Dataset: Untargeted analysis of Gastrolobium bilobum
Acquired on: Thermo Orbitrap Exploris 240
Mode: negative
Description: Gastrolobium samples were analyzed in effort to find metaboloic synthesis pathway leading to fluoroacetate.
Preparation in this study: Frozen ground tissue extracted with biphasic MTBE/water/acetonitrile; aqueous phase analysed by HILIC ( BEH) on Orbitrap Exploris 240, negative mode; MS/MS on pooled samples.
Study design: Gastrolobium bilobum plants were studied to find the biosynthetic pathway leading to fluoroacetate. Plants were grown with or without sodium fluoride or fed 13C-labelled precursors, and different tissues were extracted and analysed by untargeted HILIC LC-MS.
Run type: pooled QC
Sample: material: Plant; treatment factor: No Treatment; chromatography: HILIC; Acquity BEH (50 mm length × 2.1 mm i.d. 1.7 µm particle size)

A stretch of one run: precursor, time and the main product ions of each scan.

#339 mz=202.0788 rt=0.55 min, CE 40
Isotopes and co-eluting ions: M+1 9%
```
59.0141;3
69.0872;3
85.9692;3
100.9341;5
114.9496;9
116.9296;3
117.9285;5
185.0467;3
185.0820;3
202.0788;100
```

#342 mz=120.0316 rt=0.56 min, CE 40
```
61.9883;100
66.0097;4
93.0207;25
97.1171;3
120.0316;88
```

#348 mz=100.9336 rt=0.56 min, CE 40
```
44.3672;28
57.0344;82
59.0137;100
66.1605;28
84.9384;53
```

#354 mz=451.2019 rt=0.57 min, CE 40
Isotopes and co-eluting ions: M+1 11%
```
61.9884;100
202.0566;2
202.0790;29
203.0817;5
```

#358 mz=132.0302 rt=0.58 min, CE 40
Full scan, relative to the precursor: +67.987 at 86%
```
44.8430;14
51.5761;15
72.3856;16
81.3002;15
90.9083;16
132.0306;100
```

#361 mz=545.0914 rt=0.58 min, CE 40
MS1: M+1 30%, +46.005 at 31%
```
202.0788;34
203.0835;5
243.0298;18
257.0453;5
271.0249;20
285.0406;9
286.0494;3
299.0198;14
300.0277;6
313.9965;3
314.0432;50
315.0516;10
477.1039;100
```

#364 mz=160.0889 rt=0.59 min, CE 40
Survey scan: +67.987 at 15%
```
61.9884;12
67.0179;6
73.9827;6
116.0718;100
133.0271;8
156.8396;7
160.0887;62
```

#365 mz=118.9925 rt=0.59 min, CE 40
```
42.1834;31
50.4715;31
57.4449;29
79.3062;29
79.5281;33
90.2371;33
101.9234;42
108.6659;30
118.9923;100
```

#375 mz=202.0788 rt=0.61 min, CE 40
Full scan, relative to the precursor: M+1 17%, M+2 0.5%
```
70.9596;4
86.9546;7
100.9339;11
114.9496;12
117.9290;6
202.0789;100
```

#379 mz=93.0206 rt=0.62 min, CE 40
```
44.9982;82
47.0024;100
65.0145;11
93.0207;28
```

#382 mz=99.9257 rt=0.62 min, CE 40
```
42.2215;2
50.2257;2
50.5301;2
99.9258;100
```

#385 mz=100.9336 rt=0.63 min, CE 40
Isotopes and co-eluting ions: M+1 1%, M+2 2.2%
```
57.0344;57
59.0137;100
73.9106;41
84.9385;49
```

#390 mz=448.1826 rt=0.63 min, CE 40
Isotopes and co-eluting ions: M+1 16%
```
61.9884;100
62.9642;3
62.9854;2
78.9590;9
80.9748;6
202.0788;47
203.0833;7
355.1685;4
385.1802;6
```

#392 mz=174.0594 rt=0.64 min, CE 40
```
61.9885;23
85.9466;100
99.9258;18
100.9333;22
101.9415;42
116.9286;22
116.9823;14
129.9370;34
147.9475;24
174.0601;36
```

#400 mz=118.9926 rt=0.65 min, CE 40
```
47.1998;40
92.7093;38
118.9926;100
```

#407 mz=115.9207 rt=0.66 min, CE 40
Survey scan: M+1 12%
```
89.0148;11
99.9259;15
115.9207;100
```

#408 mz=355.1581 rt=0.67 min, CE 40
```
59.0138;11
84.9388;10
100.9337;11
116.9285;41
118.9926;23
132.0219;6
134.0376;6
160.0167;48
162.9817;13
175.0401;100
193.0510;16
202.0789;59
203.0827;7
355.1588;51
```

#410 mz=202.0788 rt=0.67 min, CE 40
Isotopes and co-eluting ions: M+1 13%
```
100.9335;7
114.9491;7
116.9275;3
117.9287;8
170.8607;3
202.0787;100
```

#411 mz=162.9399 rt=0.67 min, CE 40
```
61.9884;35
91.0555;7
116.9212;4
118.9926;100
```

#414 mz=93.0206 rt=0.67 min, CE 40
```
44.9982;62
47.0025;100
65.0147;9
93.0209;27
```

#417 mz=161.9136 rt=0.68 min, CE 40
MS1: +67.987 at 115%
```
61.9884;12
99.0455;5
115.9207;100
161.9132;39
```

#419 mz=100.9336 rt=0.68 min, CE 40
```
44.9982;40
46.5169;37
59.0138;100
89.1303;31
```

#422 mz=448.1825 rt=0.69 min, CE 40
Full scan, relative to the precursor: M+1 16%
```
61.9884;100
202.0789;29
203.0833;4
227.0564;4
```

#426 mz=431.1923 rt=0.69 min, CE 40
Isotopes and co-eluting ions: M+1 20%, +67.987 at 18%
```
59.0138;6
61.9886;10
101.0691;3
153.0927;6
154.0957;5
202.0789;100
203.0830;14
224.1391;5
311.1681;3
364.0539;3
386.1869;16
```

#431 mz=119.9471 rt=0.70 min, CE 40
```
61.9884;100
81.9780;3
88.9534;3
93.0208;13
98.8949;5
119.9473;14
```

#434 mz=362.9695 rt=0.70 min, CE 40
```
61.9885;23
82.0297;4
114.9497;7
118.9928;7
128.9288;4
164.0354;9
168.9889;17
178.9964;6
202.0788;100
202.9296;6
203.0824;11
287.1033;20
318.9812;18
331.0948;15
```

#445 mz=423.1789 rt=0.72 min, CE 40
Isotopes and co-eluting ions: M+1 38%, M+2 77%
```
58.9738;3
61.9883;4
92.9952;4
173.0089;4
191.0612;3
202.0789;100
203.0824;16
227.0572;5
231.0786;15
```

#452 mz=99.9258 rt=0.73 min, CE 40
```
72.9931;100
91.9118;2
99.9258;90
```

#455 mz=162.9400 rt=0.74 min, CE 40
```
61.9884;34
91.0553;4
118.9926;100
```

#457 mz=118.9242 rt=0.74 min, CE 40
```
45.0109;1
55.0189;1
64.0135;1
101.0243;1
118.9243;100
```

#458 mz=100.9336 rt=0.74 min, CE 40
```
40.2675;31
59.0138;100
84.9390;36
92.3160;31
```

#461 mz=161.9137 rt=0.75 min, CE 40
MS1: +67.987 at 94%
```
61.9887;6
115.9207;100
161.9135;42
```

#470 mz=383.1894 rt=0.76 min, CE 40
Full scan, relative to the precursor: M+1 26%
```
61.9882;6
73.9600;3
83.9317;3
84.9387;19
99.9255;10
100.9335;21
116.9286;74
191.0566;29
202.0789;81
203.0819;15
299.0634;4
325.1830;3
339.1995;5
383.1895;100
```

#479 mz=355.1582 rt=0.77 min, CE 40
```
84.9388;19
91.0553;5
99.9260;13
100.9341;16
115.9217;3
116.9286;76
118.9927;96
132.1213;3
162.9824;59
202.0788;95
203.0827;13
252.7919;3
311.1701;5
355.1584;100
```

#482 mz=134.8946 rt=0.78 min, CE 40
```
40.9592;15
61.9883;100
100.9260;35
108.0400;48
109.0433;34
```

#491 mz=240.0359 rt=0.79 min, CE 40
```
61.9884;100
101.8636;3
130.9048;2
202.0789;82
202.1030;3
203.0833;14
207.7727;3
```

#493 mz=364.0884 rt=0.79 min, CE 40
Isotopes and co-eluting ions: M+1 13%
```
61.9884;100
202.0789;65
202.1028;3
203.0830;9
227.2108;2
```

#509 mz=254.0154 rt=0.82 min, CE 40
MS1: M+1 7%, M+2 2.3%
```
61.9884;100
63.9927;36
88.0406;8
146.0820;5
202.0788;61
203.0826;8
218.1039;12
```

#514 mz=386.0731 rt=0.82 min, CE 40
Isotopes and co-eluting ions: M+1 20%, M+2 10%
```
61.9884;3
71.0138;2
100.9337;6
108.0455;100
144.9236;5
150.0561;98
155.9241;2
194.0461;8
202.0789;59
203.0818;11
227.0498;5
```

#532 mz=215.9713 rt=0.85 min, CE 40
```
80.9168;100
134.0471;2
202.0789;36
203.0826;6
```

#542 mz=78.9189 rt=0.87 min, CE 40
```
62.0153;1
78.9189;100
```

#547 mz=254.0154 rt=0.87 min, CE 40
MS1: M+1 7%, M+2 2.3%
```
61.9884;100
63.9926;33
80.9168;17
202.0789;15
203.0823;3
```

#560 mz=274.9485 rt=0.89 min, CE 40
```
71.0139;4
75.0088;3
78.9188;5
80.9168;100
99.0090;5
113.0244;3
116.9284;3
118.9271;3
202.0788;20
203.0830;5
274.9472;3
```

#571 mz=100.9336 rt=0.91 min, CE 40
```
41.9986;75
65.0089;50
83.8767;50
83.9310;100
93.1141;53
```

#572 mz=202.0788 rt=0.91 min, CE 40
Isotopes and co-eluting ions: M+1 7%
```
80.9168;4
139.0352;4
160.9765;3
184.1573;3
202.0790;100
```

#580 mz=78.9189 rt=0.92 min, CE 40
```
56.1286;1
78.9189;100
```

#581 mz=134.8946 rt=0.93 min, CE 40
```
66.0095;1
73.9191;1
79.9574;1
99.9258;3
108.0401;1
134.8947;100
```

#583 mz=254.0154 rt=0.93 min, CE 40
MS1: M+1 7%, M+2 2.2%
```
61.9884;100
63.9926;34
80.9168;11
202.0789;12
203.0827;2
```

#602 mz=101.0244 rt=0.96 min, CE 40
```
83.9310;100
101.0242;48
```

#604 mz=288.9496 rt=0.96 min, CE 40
```
59.0138;4
78.9192;12
96.9696;3
97.9318;3
98.9395;12
99.0089;3
112.9872;3
114.9341;100
202.0790;64
202.1033;2
203.0829;10
227.0412;4
227.0700;4
288.9500;12
```

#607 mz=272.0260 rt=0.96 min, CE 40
```
61.9884;100
78.9189;31
80.9170;6
99.0088;12
100.9333;2
111.0090;3
112.9885;7
116.9291;3
129.0190;3
142.9986;2
173.0098;2
202.0789;43
203.0831;5
```

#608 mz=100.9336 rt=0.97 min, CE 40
```
47.0345;32
83.9308;100
84.9310;45
```

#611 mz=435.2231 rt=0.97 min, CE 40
```
59.0140;4
71.0141;3
108.9860;3
202.0789;100
203.0829;15
223.0617;3
243.0717;3
389.2175;7
435.2240;7
```

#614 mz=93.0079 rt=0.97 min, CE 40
```
44.9982;81
47.0025;100
65.0144;5
66.0100;6
```

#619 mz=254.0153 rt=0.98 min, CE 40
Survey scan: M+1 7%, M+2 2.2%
```
61.9884;100
63.9926;32
202.0789;28
203.0829;5
```

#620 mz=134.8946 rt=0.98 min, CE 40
```
66.0098;1
92.0254;5
99.9257;3
134.8947;100
```

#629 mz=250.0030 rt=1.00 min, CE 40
```
57.9757;85
61.9885;4
86.0065;3
168.8175;4
193.2438;4
202.0789;100
203.0827;14
217.9777;6
```

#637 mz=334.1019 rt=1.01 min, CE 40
```
61.9884;100
202.0789;28
203.0818;6
227.0638;3
```

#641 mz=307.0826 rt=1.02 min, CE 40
```
54.8987;3
61.9884;76
68.9958;39
71.0139;3
93.0577;3
112.9856;52
114.9338;4
114.9900;7
115.0045;4
133.0505;27
202.0788;100
203.0824;17
```

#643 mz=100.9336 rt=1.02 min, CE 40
```
42.3017;78
61.9883;100
72.8243;53
75.4428;56
83.9309;97
```

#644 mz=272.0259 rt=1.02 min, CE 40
```
61.9605;3
61.9884;100
78.9189;3
99.0090;8
112.9879;7
135.0508;8
136.0342;4
202.0788;71
203.0826;10
```

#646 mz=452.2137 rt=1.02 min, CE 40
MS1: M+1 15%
```
61.9884;100
202.0789;25
203.0831;4
```

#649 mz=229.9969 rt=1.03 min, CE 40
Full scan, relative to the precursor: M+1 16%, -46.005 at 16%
```
72.0173;6
99.0088;14
100.0121;27
100.9337;27
112.0121;8
112.9876;13
113.9911;28
130.0230;8
144.9238;7
174.0130;7
185.9465;7
202.0789;100
203.0829;14
229.9979;8
```

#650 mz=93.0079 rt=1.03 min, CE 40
```
44.9982;83
47.0024;100
65.0148;8
66.0100;6
```

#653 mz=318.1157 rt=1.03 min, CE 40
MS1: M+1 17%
```
61.9884;5
134.0473;20
135.0516;83
143.0834;3
202.0544;3
202.0789;100
203.0836;14
272.1089;9
307.7563;3
```

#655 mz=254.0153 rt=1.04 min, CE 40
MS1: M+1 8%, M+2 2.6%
```
61.9884;100
63.9926;33
202.0788;54
203.0825;9
227.0502;2
```

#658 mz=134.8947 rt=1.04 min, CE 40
```
65.0145;3
66.0097;2
92.0255;100
99.9258;3
133.0155;2
134.8948;94
```

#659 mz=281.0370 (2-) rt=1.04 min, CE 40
```
71.0139;16
73.0296;6
83.0139;7
85.0294;6
89.0244;46
99.0088;100
111.0091;30
111.0202;7
112.9881;82
129.0194;22
142.9987;27
173.0092;42
202.0789;31
243.0628;14
```

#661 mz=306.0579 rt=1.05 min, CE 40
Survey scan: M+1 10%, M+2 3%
```
61.9884;100
62.9855;3
68.9957;6
112.9857;14
114.9903;3
133.0508;14
202.0789;31
203.0827;5
227.0599;2
```

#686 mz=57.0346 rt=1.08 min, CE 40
```
44.5489;100
```

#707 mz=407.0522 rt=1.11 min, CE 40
```
97.0622;4
117.0192;8
118.9925;56
128.0598;3
162.9821;29
202.0789;100
203.0829;18
264.1919;3
293.1459;3
```

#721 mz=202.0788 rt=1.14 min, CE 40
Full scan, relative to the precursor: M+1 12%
```
57.0443;3
61.9884;4
83.0700;3
84.9389;4
86.9549;4
99.9256;16
114.9493;40
116.9001;6
116.9286;100
118.0230;9
158.9391;41
174.0782;3
202.0790;97
```

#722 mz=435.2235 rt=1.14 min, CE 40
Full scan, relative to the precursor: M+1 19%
```
52.0277;3
56.9101;3
61.9092;3
61.9885;12
100.9523;3
182.9444;3
202.0789;100
203.0825;15
212.1176;4
390.2180;4
```

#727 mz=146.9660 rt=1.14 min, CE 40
```
61.9884;100
85.0296;4
100.9339;2
102.9315;10
102.9490;2
146.9656;5
```

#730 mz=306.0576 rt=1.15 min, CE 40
```
61.9884;100
68.9959;21
112.9856;38
113.9892;8
139.1229;3
202.0789;91
202.1031;3
203.0618;4
203.0820;21
227.0618;6
303.7788;3
```

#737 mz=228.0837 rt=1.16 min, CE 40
```
61.9884;57
99.0090;5
100.0123;10
112.9866;5
113.9911;3
155.9068;3
174.0123;4
202.0789;100
202.1034;4
203.0825;15
```

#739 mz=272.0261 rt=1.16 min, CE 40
```
54.9634;3
61.9884;60
84.0318;3
92.0686;3
99.0089;5
202.0788;100
203.0830;14
227.0652;13
```

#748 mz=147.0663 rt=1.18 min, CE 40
```
61.9884;100
102.9314;7
103.0401;2
147.0663;10
```

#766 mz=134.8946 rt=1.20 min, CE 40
```
54.9650;47
93.0344;75
93.0460;76
99.9258;100
```

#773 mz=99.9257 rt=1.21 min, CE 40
```
72.9934;3
73.1521;2
73.6379;2
96.4840;2
99.9259;100
```

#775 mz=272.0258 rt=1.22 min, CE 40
```
61.9884;93
74.9098;4
99.0090;9
112.9883;8
129.0206;3
173.0089;6
202.0788;100
203.0825;17
227.0700;9
```

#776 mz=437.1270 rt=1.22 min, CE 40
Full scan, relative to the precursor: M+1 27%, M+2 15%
```
59.0138;5
61.9885;4
68.9958;31
112.9857;69
182.9546;4
200.1623;3
202.0790;100
203.0822;14
329.6942;4
401.1448;7
437.1211;10
```

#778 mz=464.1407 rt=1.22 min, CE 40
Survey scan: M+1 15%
```
61.9884;100
202.0789;20
203.0837;3
```

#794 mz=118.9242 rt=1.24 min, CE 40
```
41.5757;1
102.0547;1
118.9243;100
```

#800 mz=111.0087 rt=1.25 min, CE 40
```
55.0189;52
66.9443;9
83.0140;100
111.0089;63
```

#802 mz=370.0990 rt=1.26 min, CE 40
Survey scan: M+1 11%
```
61.9884;100
202.0790;61
202.1036;3
203.0823;9
227.0397;4
227.0679;6
```

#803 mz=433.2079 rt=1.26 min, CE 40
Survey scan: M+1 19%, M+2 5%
```
59.0139;6
61.9885;5
76.8793;3
134.9907;3
138.0551;3
167.0349;4
202.0789;100
203.0822;18
242.0650;4
418.4067;3
```

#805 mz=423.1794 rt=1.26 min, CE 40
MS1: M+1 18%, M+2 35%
```
83.8782;4
202.0789;100
203.0832;19
227.0635;6
423.1785;12
```

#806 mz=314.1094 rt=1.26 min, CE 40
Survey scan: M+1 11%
```
59.0847;3
61.9884;100
103.0044;3
202.0788;72
203.0822;14
```

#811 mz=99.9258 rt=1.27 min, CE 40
```
41.2654;1
72.9928;2
73.3493;1
99.9258;100
```

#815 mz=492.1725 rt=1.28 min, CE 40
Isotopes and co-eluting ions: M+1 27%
```
61.9884;100
202.0788;14
```
